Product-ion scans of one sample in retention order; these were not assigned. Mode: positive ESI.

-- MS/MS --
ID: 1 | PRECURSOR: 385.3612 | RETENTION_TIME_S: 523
- [383.3438, 55]
- [367.3598, 65]
- [356.3234, 39]
- [355.3213, 100]
- [224.2094, 38]
- [221.1925, 35]
- [211.2102, 93]
- [185.1543, 34]
- [111.0839, 64]
- [109.1000, 33]

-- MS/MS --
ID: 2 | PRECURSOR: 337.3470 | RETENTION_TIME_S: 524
- [337.3499, 100]
- [321.3186, 20]
- [319.2221, 24]
- [258.1546, 22]
- [255.1333, 24]
- [219.2209, 16]
- [209.1542, 16]
- [153.1304, 34]
- [139.1480, 21]
- [100.0756, 18]

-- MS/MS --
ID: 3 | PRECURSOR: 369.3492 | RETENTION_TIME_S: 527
- [369.3457, 100]
- [367.3312, 17]
- [335.3178, 18]
- [312.2988, 22]
- [285.0066, 22]
- [177.1651, 19]
- [175.1465, 16]
- [161.1295, 37]
- [129.1343, 19]
- [109.1036, 23]

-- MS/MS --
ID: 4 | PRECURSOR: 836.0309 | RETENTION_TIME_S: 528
- [808.0044, 100]
- [393.2596, 25]
- [311.2153, 24]
- [289.2347, 30]
- [259.1663, 25]
- [233.1714, 30]
- [183.1369, 27]
- [173.1516, 52]
- [117.0925, 35]
- [81.0723, 33]

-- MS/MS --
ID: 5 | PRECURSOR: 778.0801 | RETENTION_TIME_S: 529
- [778.0916, 42]
- [736.0397, 44]
- [694.9979, 20]
- [693.9881, 100]
- [561.9713, 26]
- [429.9462, 17]
- [317.9380, 18]
- [297.9320, 21]
- [225.9293, 14]
- [117.0938, 19]

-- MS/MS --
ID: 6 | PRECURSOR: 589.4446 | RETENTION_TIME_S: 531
- [291.2140, 32]
- [234.1786, 16]
- [233.1742, 61]
- [231.1928, 16]
- [176.1342, 14]
- [175.1329, 100]
- [173.1529, 85]
- [117.0903, 85]
- [115.1113, 91]
- [101.0936, 11]

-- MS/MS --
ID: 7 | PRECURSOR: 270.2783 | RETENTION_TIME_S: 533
- [270.2822, 100]
- [252.1976, 10]
- [251.1698, 29]
- [225.2147, 11]
- [209.0937, 9]
- [191.1410, 14]
- [182.1154, 16]
- [179.1336, 19]
- [179.1003, 12]
- [123.1181, 20]

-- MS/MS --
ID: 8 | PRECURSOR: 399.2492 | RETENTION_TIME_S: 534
- [381.3684, 70]
- [344.2594, 34]
- [267.1980, 43]
- [261.2563, 29]
- [227.2079, 32]
- [211.2052, 83]
- [177.1568, 30]
- [171.1365, 100]
- [141.0894, 39]
- [102.1042, 49]

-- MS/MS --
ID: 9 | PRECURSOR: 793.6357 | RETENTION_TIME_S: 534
- [349.2567, 24]
- [291.2144, 34]
- [289.2348, 20]
- [234.1805, 15]
- [233.1739, 45]
- [176.1356, 30]
- [175.1338, 86]
- [145.1225, 29]
- [118.0917, 20]
- [117.0893, 100]

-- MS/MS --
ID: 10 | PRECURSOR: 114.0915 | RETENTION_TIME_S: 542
- [114.0894, 100]

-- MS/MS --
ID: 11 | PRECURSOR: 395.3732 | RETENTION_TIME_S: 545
- [395.3732, 100]
- [377.2577, 32]
- [338.3396, 25]
- [335.2225, 30]
- [241.1532, 28]
- [201.1628, 20]
- [187.1454, 32]
- [135.1217, 36]
- [133.0830, 31]
- [95.0805, 22]

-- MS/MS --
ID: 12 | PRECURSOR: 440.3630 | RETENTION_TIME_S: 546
- [440.3676, 55]
- [393.3460, 17]
- [367.3363, 37]
- [329.2701, 19]
- [255.2086, 100]
- [241.2201, 15]
- [223.1393, 18]
- [199.1523, 19]
- [177.1061, 15]
- [134.0995, 16]

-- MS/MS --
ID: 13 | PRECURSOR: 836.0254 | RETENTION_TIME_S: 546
- [836.0291, 48]
- [808.0125, 38]
- [561.3936, 26]
- [291.2197, 33]
- [233.1763, 32]
- [175.1329, 100]
- [173.1549, 75]
- [173.1146, 26]
- [117.0923, 65]
- [115.1114, 78]

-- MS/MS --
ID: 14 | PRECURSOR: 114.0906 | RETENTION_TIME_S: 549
- [114.0920, 100]
- [86.0612, 3]

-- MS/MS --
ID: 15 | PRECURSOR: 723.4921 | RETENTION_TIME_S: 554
- [664.4582, 31]
- [663.4528, 100]
- [607.3914, 21]
- [551.3246, 23]
- [496.2642, 22]
- [495.2633, 43]
- [440.2019, 14]
- [439.2046, 36]
- [383.1314, 25]
- [327.0713, 27]

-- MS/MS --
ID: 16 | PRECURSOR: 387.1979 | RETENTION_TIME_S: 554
- [387.2012, 100]
- [385.2517, 22]
- [351.1872, 12]
- [342.1923, 18]
- [341.1911, 13]
- [338.3325, 11]
- [335.1998, 14]
- [284.9947, 11]
- [283.1483, 16]
- [234.2442, 13]

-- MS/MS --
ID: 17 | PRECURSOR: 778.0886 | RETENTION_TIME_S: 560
- [778.0834, 66]
- [737.0345, 16]
- [736.0371, 37]
- [694.9884, 11]
- [693.9890, 100]
- [561.9687, 9]
- [469.9710, 7]
- [429.9533, 8]
- [289.2006, 8]
- [227.2018, 12]

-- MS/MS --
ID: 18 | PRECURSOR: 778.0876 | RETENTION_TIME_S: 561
- [778.0858, 37]
- [736.0328, 19]
- [694.9969, 8]
- [693.9925, 100]
- [561.9814, 11]
- [449.9599, 18]
- [429.9522, 11]
- [317.9465, 11]
- [245.9348, 11]
- [87.0417, 7]

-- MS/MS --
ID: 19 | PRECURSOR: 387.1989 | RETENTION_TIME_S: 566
- [387.1957, 100]
- [385.3697, 15]
- [385.2530, 20]
- [385.1250, 8]
- [349.1892, 5]
- [341.2010, 18]
- [260.1347, 12]
- [225.0676, 3]
- [203.1827, 19]
- [106.0657, 12]

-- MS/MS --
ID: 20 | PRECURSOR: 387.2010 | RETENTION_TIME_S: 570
- [387.1967, 100]
- [385.2556, 21]
- [339.3476, 10]
- [331.1199, 9]
- [328.9961, 15]
- [327.0124, 9]
- [244.1523, 10]
- [242.1369, 11]
- [226.9610, 10]
- [217.1018, 9]

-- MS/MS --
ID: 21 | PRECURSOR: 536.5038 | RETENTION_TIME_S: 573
- [534.4712, 15]
- [518.4970, 39]
- [506.5164, 21]
- [283.3395, 14]
- [282.2769, 49]
- [281.2886, 15]
- [265.2746, 34]
- [264.2632, 100]
- [253.2669, 15]
- [252.2683, 28]

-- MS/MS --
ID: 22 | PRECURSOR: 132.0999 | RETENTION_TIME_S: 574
- [132.1019, 100]
- [121.9646, 69]
- [84.0820, 37]

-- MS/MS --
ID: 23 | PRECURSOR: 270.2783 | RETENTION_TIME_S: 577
- [270.2750, 100]
- [225.1831, 15]
- [217.1900, 18]
- [207.0696, 14]
- [187.0824, 16]
- [177.1122, 14]
- [125.0913, 24]

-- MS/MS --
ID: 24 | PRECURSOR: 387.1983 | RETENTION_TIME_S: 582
- [387.2008, 100]
- [385.2590, 12]
- [369.1259, 10]
- [330.2342, 14]
- [327.3126, 4]
- [181.1585, 11]

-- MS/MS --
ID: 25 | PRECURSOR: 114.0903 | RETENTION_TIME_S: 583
- [114.0890, 100]
- [113.0727, 17]

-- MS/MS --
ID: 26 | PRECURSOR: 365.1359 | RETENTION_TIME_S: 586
- [365.1316, 100]
- [363.2559, 20]
- [308.1208, 17]
- [307.1984, 14]
- [306.2676, 13]
- [261.1702, 12]
- [251.1266, 16]
- [237.1669, 12]
- [223.1382, 16]
- [149.0218, 14]

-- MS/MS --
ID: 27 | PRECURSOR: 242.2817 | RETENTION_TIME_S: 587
- [226.1819, 34]
- [200.1036, 73]
- [165.0740, 51]
- [159.0867, 100]

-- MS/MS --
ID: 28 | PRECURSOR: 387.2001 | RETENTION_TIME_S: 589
- [387.1956, 100]
- [385.2962, 19]
- [385.2545, 28]
- [341.1970, 22]
- [339.3334, 11]
- [311.3541, 4]
- [283.1497, 8]
- [190.8989, 10]
- [139.1144, 8]
- [113.0631, 16]

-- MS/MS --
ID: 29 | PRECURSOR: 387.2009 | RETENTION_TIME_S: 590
- [385.2397, 80]
- [385.1348, 37]
- [327.2975, 93]
- [327.2080, 75]
- [243.1743, 100]
- [185.1514, 98]

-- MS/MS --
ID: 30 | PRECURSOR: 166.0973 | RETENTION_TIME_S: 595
- [166.1006, 100]
- [148.0868, 11]

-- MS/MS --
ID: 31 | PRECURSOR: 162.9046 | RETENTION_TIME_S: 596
- [123.9617, 100]
- [117.9809, 30]

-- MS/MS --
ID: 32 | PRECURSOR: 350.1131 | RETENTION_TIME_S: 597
- [345.8224, 16]
- [311.0903, 20]
- [310.0854, 21]
- [309.0890, 100]
- [284.8401, 12]
- [270.0614, 44]
- [269.0551, 10]
- [268.0627, 26]
- [199.9944, 10]
- [157.0218, 20]

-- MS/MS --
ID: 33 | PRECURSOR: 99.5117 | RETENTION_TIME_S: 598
- [98.0101, 100]
- [97.0070, 73]
- [94.9362, 68]
- [90.9451, 67]
- [88.8690, 20]

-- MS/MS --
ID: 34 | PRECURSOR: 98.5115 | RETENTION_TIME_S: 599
- [96.0096, 95]
- [87.0027, 100]

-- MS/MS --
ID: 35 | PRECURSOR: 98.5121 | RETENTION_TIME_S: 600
- [97.0082, 4]
- [96.0081, 30]
- [91.9445, 8]
- [91.0097, 5]
- [90.9482, 17]
- [87.0356, 2]
- [87.0037, 100]
- [86.0063, 10]
- [78.0004, 13]

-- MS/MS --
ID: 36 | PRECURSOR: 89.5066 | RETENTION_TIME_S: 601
- [87.0043, 100]
- [81.9400, 4]
- [77.9992, 4]

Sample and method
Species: Homo sapiens
Instrument: maXis
Preparation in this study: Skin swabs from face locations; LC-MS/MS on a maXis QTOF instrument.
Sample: treatment: Colgate facial cleanser; time: day 1, 24 hours after first use; material: facial skin swab
Dataset: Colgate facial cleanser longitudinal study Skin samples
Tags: Facial cleanser, skin, temporal
